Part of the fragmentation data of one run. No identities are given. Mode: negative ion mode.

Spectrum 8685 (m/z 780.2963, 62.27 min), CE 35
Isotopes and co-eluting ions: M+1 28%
254.101 13
288.114 6
323.221 6
375.289 17
417.205 10
442.193 16
452.261 11
460.323 7
468.242 6
470.290 9
486.202 58
504.254 83
538.219 8
651.311 18
684.439 7
728.258 17
746.512 19
762.306 100

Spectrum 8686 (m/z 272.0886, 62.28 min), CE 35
127.935 11
143.025 22
146.038 5
179.099 15
210.194 10
254.171 100

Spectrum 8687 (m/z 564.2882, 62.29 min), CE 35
254.097 10
272.209 10
288.118 6
306.087 100

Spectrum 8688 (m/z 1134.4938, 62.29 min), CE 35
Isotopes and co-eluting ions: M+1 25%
323.337 30
1113.915 100

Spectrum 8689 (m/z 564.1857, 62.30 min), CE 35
254.153 8
272.196 11
288.108 6
306.077 100

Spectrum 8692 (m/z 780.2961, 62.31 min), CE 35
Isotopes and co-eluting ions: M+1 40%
254.174 13
323.157 9
375.221 14
383.231 10
417.222 11
442.275 11
452.231 15
460.262 10
470.245 13
486.283 56
504.206 92
538.235 9
651.346 13
684.337 8
728.381 22
736.351 9
746.386 13
762.294 100

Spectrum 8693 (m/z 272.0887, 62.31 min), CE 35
128.007 17
143.025 20
178.997 20
210.105 14
228.150 4
254.087 100

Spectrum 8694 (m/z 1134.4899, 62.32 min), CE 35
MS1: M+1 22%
588.520 68
811.707 33
861.682 18
904.380 36
986.956 20
1109.693 100
1113.734 37

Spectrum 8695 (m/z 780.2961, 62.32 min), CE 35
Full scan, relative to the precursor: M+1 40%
254.127 18
375.224 11
417.376 12
442.176 12
452.188 14
468.263 10
486.211 67
487.251 21
504.257 93
505.325 27
651.358 21
652.384 10
728.346 21
729.438 13
746.348 17
747.375 12
762.288 100
763.420 63

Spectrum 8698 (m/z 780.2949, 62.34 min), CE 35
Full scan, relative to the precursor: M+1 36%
254.087 11
323.108 10
375.190 13
417.294 15
442.218 14
452.217 14
460.350 7
470.272 7
486.200 51
487.222 11
504.271 100
505.348 18
538.299 9
651.389 20
728.320 15
746.376 15
762.268 96
763.303 43

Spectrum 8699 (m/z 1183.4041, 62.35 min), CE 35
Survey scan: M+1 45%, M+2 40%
359.105 16
360.102 33
464.056 5
488.164 15
507.805 9
598.830 10
615.215 7
617.041 100
618.213 56
666.136 5
831.413 9
834.295 5
907.309 5
924.494 12
925.127 35
1054.680 9
1164.384 17
1165.259 7

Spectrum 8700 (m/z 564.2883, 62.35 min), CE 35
254.069 10
272.156 10
288.222 5
306.075 100

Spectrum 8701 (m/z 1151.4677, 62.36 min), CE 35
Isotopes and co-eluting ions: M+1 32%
328.117 100
585.905 7
617.271 21
635.225 9
727.514 16
739.459 7
764.469 25
772.824 6
826.711 14
831.603 11
875.466 26
893.395 100
953.163 5
997.667 5
1107.511 8
1133.402 72

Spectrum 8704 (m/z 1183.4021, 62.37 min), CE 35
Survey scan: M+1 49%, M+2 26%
359.010 20
360.078 19
462.942 6
470.323 6
511.963 5
601.021 7
617.243 100
618.084 13
666.789 4
768.271 7
803.103 5
857.711 5
904.259 6
907.285 7
924.162 5
925.033 27
1165.260 9

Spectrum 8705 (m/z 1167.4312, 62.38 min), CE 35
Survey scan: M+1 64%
344.209 4
522.033 15
564.280 6
599.483 10
602.197 9
615.010 8
633.176 7
651.259 80
865.573 11
875.375 5
883.786 6
891.266 19
909.052 100
1006.776 7
1012.866 5
1066.398 4
1122.175 7
1123.478 5

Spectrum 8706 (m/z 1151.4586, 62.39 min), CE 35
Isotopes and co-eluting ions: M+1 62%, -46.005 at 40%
327.991 39
542.592 18
549.492 4
579.425 8
583.441 9
585.875 58
586.646 19
635.346 65
654.508 5
690.472 18
739.227 11
875.364 49
878.547 5
893.288 100
989.784 15
1089.823 11
1121.370 24
1133.185 7

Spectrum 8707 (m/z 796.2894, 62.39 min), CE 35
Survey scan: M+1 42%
254.082 11
279.213 5
375.050 5
417.319 9
434.291 5
442.255 7
452.155 9
470.343 5
486.251 42
504.278 74
546.270 7
633.314 6
667.435 19
734.041 7
744.348 17
762.369 21
777.792 34
778.445 100

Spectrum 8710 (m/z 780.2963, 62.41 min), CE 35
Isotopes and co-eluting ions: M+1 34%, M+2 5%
254.040 14
375.304 12
417.245 15
470.210 14
486.232 24
487.346 32
488.337 30
504.235 67
505.233 60
506.273 26
652.414 12
729.358 13
730.396 13
746.311 13
747.438 16
748.411 14
763.342 68
764.336 100

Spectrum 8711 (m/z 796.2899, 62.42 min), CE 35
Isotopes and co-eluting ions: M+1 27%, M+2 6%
254.079 8
375.186 5
383.186 6
390.103 5
417.259 8
442.405 5
452.308 9
470.135 6
486.250 23
504.197 59
633.378 7
667.325 16
734.373 9
744.392 11
760.379 10
762.353 26
777.818 26
778.450 100

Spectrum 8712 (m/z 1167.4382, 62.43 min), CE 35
488.829 8
584.402 11
586.287 11
599.397 10
632.747 11
633.536 12
635.456 11
651.290 54
797.724 11
847.413 10
909.304 100
938.035 9
994.315 9
1005.837 10
1013.218 9
1038.171 11
1089.427 9
1149.518 25

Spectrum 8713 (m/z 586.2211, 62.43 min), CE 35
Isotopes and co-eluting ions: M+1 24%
221.060 8
310.151 5
314.359 10
328.006 69
361.440 6
399.839 5
418.250 5
525.435 23
526.372 100
540.138 9
541.732 9
554.727 18
569.417 14

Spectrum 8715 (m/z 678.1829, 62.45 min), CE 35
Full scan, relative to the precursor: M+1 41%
254.059 12
272.211 19
288.071 6
306.098 91
371.275 36
405.203 9
549.281 16
585.196 12
588.419 16
598.200 12
660.188 100
661.164 5

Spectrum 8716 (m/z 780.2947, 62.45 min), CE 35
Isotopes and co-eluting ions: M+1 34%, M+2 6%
254.145 10
417.099 11
419.265 10
452.222 23
486.360 45
487.260 34
488.348 35
504.325 57
505.323 45
506.282 38
539.130 13
652.407 18
653.287 21
728.791 13
730.356 9
747.318 10
763.249 58
764.401 100

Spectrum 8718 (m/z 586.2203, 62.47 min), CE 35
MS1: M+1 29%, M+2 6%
207.176 7
271.140 9
294.112 9
328.301 18
359.412 8
395.469 4
413.269 4
510.565 5
526.459 100
541.466 7
559.212 6
567.125 7
568.555 4

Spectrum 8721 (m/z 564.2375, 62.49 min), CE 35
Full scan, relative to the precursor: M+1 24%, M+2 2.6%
254.076 13
255.166 6
272.133 14
273.140 6
288.138 6
306.110 100
307.202 36
546.304 7
547.369 5

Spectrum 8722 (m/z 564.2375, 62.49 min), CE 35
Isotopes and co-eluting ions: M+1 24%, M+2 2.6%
179.155 4
210.237 5
254.078 21
255.108 7
272.207 11
273.116 10
274.211 6
290.129 4
306.130 64
307.153 61
308.179 100
531.661 6
547.377 12
548.367 14

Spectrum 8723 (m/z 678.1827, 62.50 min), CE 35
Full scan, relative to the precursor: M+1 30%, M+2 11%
254.095 11
272.248 12
288.194 9
291.236 5
306.065 100
371.174 35
405.007 12
549.253 14
585.215 12
588.272 11
598.175 9
660.230 96
661.231 7

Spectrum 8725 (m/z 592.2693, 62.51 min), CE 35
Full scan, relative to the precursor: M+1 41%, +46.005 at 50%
179.177 5
197.214 6
260.822 6
288.146 6
300.245 52
334.226 100
447.302 20
463.276 23
470.478 8
471.391 5
496.246 7
530.271 14
531.218 14
548.275 42
564.522 6
566.144 5
573.373 8
574.372 30

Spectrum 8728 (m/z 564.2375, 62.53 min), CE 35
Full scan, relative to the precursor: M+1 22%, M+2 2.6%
179.005 6
210.136 5
254.105 15
255.099 4
272.190 22
273.120 4
274.067 5
288.216 5
289.198 4
290.164 5
306.083 44
307.168 36
308.219 100
522.323 8
548.370 13

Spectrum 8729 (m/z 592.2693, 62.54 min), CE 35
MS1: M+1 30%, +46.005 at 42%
213.104 4
255.996 4
265.294 4
268.290 4
282.225 9
300.342 8
316.177 6
334.208 100
421.284 5
435.342 4
472.688 6
514.331 7
530.364 7
548.217 20
550.412 8
560.586 12
563.396 4
574.266 32

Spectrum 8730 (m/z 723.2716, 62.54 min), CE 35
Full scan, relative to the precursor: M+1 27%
325.348 5
351.206 13
359.255 16
369.236 13
385.271 18
403.217 100
447.206 14
593.760 5
661.344 4
679.257 29
705.355 14

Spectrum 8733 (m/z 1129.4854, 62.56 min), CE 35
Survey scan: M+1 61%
520.086 31
582.193 7
751.207 19
777.207 48
778.724 14
790.450 30
804.796 62
861.649 27
868.890 100
871.268 84
955.723 25
981.237 37
987.246 58
1000.119 81
1081.827 14
1085.421 50
1111.865 56

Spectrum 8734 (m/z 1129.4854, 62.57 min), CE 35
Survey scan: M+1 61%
531.058 92
822.407 100
823.447 97
868.325 19
971.848 42
984.510 30
1065.576 60
1068.001 48
1093.942 54
1094.692 42
1106.994 66
1111.433 37

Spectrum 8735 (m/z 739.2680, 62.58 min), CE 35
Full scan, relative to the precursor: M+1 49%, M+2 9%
325.294 27
351.275 8
359.249 12
369.192 12
385.191 6
403.302 22
412.295 8
447.136 7
523.126 12
592.395 4
610.309 6
617.443 9
651.402 5
677.468 16
695.276 100
703.366 4
721.257 62

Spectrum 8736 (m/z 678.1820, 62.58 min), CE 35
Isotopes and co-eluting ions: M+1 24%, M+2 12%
254.144 9
272.249 10
306.121 100
307.135 38
371.149 20
372.141 15
405.147 11
406.197 7
549.256 7
550.171 18
586.297 8
598.141 7
599.256 9
617.138 6
635.346 13
660.244 51
661.344 82
662.272 6

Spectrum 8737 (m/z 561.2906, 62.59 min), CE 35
254.235 20
342.988 49
347.430 34
383.462 20
417.364 18
478.046 77
501.746 63
503.076 16
515.568 100
517.332 69
534.857 23
541.069 77
542.460 27
543.298 26
544.003 24
546.330 75

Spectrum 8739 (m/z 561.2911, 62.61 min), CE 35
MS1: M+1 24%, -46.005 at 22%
253.089 8
364.434 9
393.411 8
465.042 5
469.562 8
475.580 14
487.373 29
498.408 9
503.577 9
505.268 29
515.341 7
517.624 14
534.373 6
542.410 22
543.257 100

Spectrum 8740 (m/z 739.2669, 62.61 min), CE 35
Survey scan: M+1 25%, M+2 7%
240.257 5
325.167 12
351.161 6
359.273 8
369.206 16
385.281 8
403.215 21
412.150 7
523.083 19
610.435 8
651.517 11
677.388 17
695.344 100
721.378 70

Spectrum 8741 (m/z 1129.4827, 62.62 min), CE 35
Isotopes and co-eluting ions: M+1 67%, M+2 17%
564.601 90
649.126 42
759.524 33
778.345 49
779.557 53
812.365 29
835.496 77
838.371 27
855.454 38
999.265 100
1041.527 17
1067.260 43
1083.836 14
1091.502 46
1099.268 58

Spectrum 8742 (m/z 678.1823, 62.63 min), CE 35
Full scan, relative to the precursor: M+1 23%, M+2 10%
254.131 11
272.181 8
288.024 8
306.089 90
307.174 48
371.096 27
372.222 19
405.155 7
406.249 10
549.258 13
550.312 10
586.351 7
598.174 6
599.286 7
635.266 17
660.271 52
661.337 100
662.334 6

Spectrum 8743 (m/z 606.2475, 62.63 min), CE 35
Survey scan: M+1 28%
260.211 10
269.186 8
270.138 6
473.115 5
510.317 22
528.310 43
546.343 6
562.313 100
564.311 11
588.252 20

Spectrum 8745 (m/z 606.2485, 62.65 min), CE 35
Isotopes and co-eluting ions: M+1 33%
260.146 8
269.117 8
510.321 18
528.284 34
546.304 5
562.288 100
564.391 6
587.851 6
588.464 9

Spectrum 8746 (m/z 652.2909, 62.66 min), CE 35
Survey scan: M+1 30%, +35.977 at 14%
216.212 6
342.130 11
360.326 8
376.306 6
394.183 100
634.000 7

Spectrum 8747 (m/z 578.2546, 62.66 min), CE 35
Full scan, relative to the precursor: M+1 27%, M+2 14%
262.009 9
268.222 11
286.165 11
294.263 5
302.348 11
314.359 10
320.074 100
424.465 36
426.020 5
430.256 5
448.356 13
456.316 9
482.314 14
500.336 11
516.544 9
529.036 11
534.280 47
560.379 42

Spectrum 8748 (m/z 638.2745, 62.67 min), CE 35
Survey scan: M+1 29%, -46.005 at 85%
202.088 6
306.108 8
317.259 17
328.192 7
362.232 7
379.663 5
380.297 100
508.268 4

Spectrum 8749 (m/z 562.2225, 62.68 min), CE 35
269.119 52
286.292 11
365.378 7
409.265 6
413.337 7
418.299 10
431.253 9
440.533 11
443.291 5
466.387 18
474.961 5
484.331 100
500.354 6
510.317 14
516.037 10
518.265 59
528.254 25
544.368 54

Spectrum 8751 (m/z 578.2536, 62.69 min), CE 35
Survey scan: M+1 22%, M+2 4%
286.220 15
320.103 100
424.327 23
508.401 4
516.393 7
518.257 6
533.485 4
534.279 17
544.274 8
560.395 25

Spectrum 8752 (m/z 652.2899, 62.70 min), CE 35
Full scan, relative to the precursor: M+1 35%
216.152 8
342.187 11
360.151 6
376.160 7
394.157 100

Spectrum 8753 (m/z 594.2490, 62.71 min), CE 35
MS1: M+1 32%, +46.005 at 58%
254.093 17
272.211 74
300.142 8
304.170 9
321.263 100
334.319 7
358.209 12
423.311 7
431.408 7
470.182 12
474.992 7
498.396 6
507.769 8
532.514 18
544.442 12
550.501 9
562.204 29
576.191 51

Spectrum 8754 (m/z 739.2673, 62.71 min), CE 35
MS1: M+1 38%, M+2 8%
306.208 8
325.186 6
326.318 14
352.308 7
360.238 12
385.352 7
404.223 17
523.563 6
524.163 10
567.578 10
611.070 6
618.609 5
652.449 12
678.348 24
695.392 6
696.342 82
721.733 8
722.386 100

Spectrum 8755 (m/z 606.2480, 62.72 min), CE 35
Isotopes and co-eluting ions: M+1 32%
226.167 5
260.118 15
510.371 15
511.392 11
528.323 29
529.212 26
547.068 5
554.489 4
562.337 82
563.321 100
588.376 5
589.301 11

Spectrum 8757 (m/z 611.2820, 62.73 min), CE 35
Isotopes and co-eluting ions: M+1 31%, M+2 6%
174.083 5
220.953 5
242.062 13
338.268 8
373.187 4
381.136 10
417.244 31
487.383 5
507.359 5
517.215 7
522.935 6
535.294 100
579.030 15
588.841 5
593.466 7

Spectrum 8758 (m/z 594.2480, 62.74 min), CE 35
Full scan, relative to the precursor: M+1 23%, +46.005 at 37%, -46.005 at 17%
210.123 6
254.009 11
272.162 40
304.053 7
321.226 100
431.443 5
433.380 12
465.502 5
469.345 6
470.373 8
498.262 7
518.068 7
522.552 7
532.237 8
550.437 5
562.326 11
571.930 6
576.269 34

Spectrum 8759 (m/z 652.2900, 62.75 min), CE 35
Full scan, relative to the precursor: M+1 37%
216.067 6
217.235 5
343.259 7
360.000 6
361.074 7
376.069 15
377.248 8
394.232 100
395.319 90
417.276 4
465.427 9
607.470 5
609.645 6
613.948 5
616.823 6
635.140 11

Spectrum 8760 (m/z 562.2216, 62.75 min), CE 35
269.129 59
308.241 6
365.367 6
399.375 5
409.276 9
410.030 5
431.184 19
440.499 6
469.078 6
484.336 100
510.290 7
516.409 12
518.308 68
528.268 20
544.329 54

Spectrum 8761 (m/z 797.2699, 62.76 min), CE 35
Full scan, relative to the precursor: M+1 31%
272.140 11
306.195 12
375.244 47
453.371 19
471.302 19
486.111 18
487.196 41
504.230 64
505.304 100
536.212 18
539.118 25
667.316 14
744.349 14
745.387 23
753.457 15
763.490 24
778.306 38
779.395 62

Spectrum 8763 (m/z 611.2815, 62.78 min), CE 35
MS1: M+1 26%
242.057 13
337.175 13
381.053 14
417.215 17
535.201 100
578.747 10
579.402 13
593.289 5

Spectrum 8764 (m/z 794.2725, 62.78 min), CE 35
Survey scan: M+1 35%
254.200 8
323.197 6
341.248 11
408.287 9
452.168 13
460.399 7
470.175 18
486.230 8
502.276 7
504.245 37
520.320 6
521.367 11
665.380 25
716.554 6
732.476 14
750.346 100
775.523 21
776.404 86

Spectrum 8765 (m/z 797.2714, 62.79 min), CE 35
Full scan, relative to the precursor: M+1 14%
375.315 12
443.395 8
453.127 19
486.305 12
487.270 27
504.241 29
505.293 100
521.134 9
539.017 12
616.284 8
667.390 16
668.357 8
701.244 8
745.246 21
753.497 9
763.500 19
778.448 36
779.352 51

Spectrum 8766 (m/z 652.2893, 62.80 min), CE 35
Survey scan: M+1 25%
217.174 8
342.366 11
343.280 10
360.320 7
377.915 9
394.157 100
395.209 97
403.251 6
609.344 7
617.282 8
622.382 6
635.293 7

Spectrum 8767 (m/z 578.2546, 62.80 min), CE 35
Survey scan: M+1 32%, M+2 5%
286.187 20
291.236 15
305.042 34
320.099 37
321.222 100
374.299 17
383.235 34
499.466 22
515.166 24
516.602 23
517.265 25
523.689 27
533.007 27
535.436 86
537.643 15
543.336 28
557.106 43
561.190 51

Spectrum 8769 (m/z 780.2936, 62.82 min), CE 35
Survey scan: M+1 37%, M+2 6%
254.114 19
417.271 16
424.205 13
442.257 22
452.280 11
460.329 11
468.149 12
470.172 13
486.257 76
504.232 100
617.307 15
651.257 15
684.335 14
702.402 24
728.379 21
736.373 90
746.351 36
762.279 93

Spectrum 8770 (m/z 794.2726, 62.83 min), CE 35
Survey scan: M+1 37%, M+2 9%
323.258 8
383.150 6
417.215 5
452.254 7
460.297 4
470.163 12
484.187 6
486.205 14
502.075 8
504.294 21
520.406 8
665.277 11
698.397 5
750.407 100
775.559 7
776.413 47

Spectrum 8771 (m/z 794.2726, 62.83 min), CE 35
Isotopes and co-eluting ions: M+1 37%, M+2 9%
323.155 16
375.324 10
383.134 8
416.939 9
452.222 15
453.069 9
458.049 10
470.364 8
484.343 14
486.321 22
504.188 51
505.121 8
665.455 22
666.227 8
750.302 38
751.361 100
776.287 50
777.336 60

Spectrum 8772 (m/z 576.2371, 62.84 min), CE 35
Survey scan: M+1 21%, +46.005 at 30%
254.127 48
272.224 41
277.142 16
334.117 22
344.145 23
403.334 30
430.117 31
439.200 30
447.207 15
449.353 29
451.184 19
480.021 15
498.450 88
514.293 27
524.411 45
532.551 41
542.196 49
558.181 100

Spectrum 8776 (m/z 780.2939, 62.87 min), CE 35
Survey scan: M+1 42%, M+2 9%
254.191 21
375.316 17
417.332 22
442.285 31
452.163 16
468.330 12
470.327 12
486.286 70
504.358 90
548.341 16
617.413 23
651.144 21
684.456 12
702.416 35
728.315 27
736.415 89
746.292 68
762.235 100

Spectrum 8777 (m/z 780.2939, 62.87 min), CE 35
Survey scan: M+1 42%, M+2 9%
254.104 16
442.264 22
452.121 21
471.251 14
486.215 51
487.130 27
504.234 100
505.272 40
652.501 17
703.463 21
728.351 15
729.437 21
736.389 52
737.375 57
746.589 30
747.427 22
762.519 29
763.407 62

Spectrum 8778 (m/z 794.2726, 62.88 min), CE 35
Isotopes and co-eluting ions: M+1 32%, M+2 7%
254.102 13
323.251 26
341.197 10
452.244 11
453.142 10
470.279 23
484.277 14
486.249 25
502.393 21
504.238 40
505.227 15
665.298 28
666.433 12
732.323 9
750.362 68
751.425 100
776.363 91
777.442 58

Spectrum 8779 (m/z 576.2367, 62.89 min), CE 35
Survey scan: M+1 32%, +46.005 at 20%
179.083 18
220.059 10
254.099 28
265.881 9
272.165 29
302.264 8
309.252 14
369.174 13
402.239 43
403.780 11
412.397 14
414.378 19
447.380 16
462.066 9
500.396 11
532.349 100
540.268 9
558.219 58

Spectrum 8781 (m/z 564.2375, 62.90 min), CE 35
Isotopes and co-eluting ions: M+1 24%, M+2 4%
179.055 4
254.013 9
269.088 7
270.178 7
272.102 12
288.209 6
306.162 100
546.350 6

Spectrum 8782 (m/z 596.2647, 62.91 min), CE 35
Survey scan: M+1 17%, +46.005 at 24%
209.939 7
254.149 25
272.162 68
321.234 4
323.314 14
435.308 6
546.323 23
564.357 100
578.290 16

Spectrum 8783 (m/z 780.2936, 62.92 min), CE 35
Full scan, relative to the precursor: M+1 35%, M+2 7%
254.152 13
255.215 15
418.097 19
419.338 13
425.289 13
469.197 15
486.291 42
487.245 33
504.258 48
505.285 53
618.325 31
651.222 19
652.620 13
703.409 16
737.284 56
747.336 25
762.632 29
763.411 100

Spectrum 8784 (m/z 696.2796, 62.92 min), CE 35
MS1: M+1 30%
270.246 5
282.311 5
296.113 6
306.112 8
314.245 6
342.246 15
348.225 58
376.164 31
420.212 11
438.265 100
606.398 22
616.240 5
677.906 19
679.061 8

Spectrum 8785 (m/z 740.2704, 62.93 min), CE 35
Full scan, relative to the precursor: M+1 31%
306.154 74
370.348 10
372.201 7
402.209 9
403.662 7
467.268 8
482.247 10
534.426 15
578.285 51
594.261 29
604.477 13
611.039 10
618.454 13
622.143 92
636.987 8
678.262 15
696.372 75
722.365 100

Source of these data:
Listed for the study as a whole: Petroselinum crispum, blank sample
MS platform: LTQ-FT (Thermo Fisher Scientific)
Run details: organism: Petroselinum crispum; treatment: cultivation shelf grown; cultivar: Paramount; tissue: root
Title: LC-MS analysis of parsley
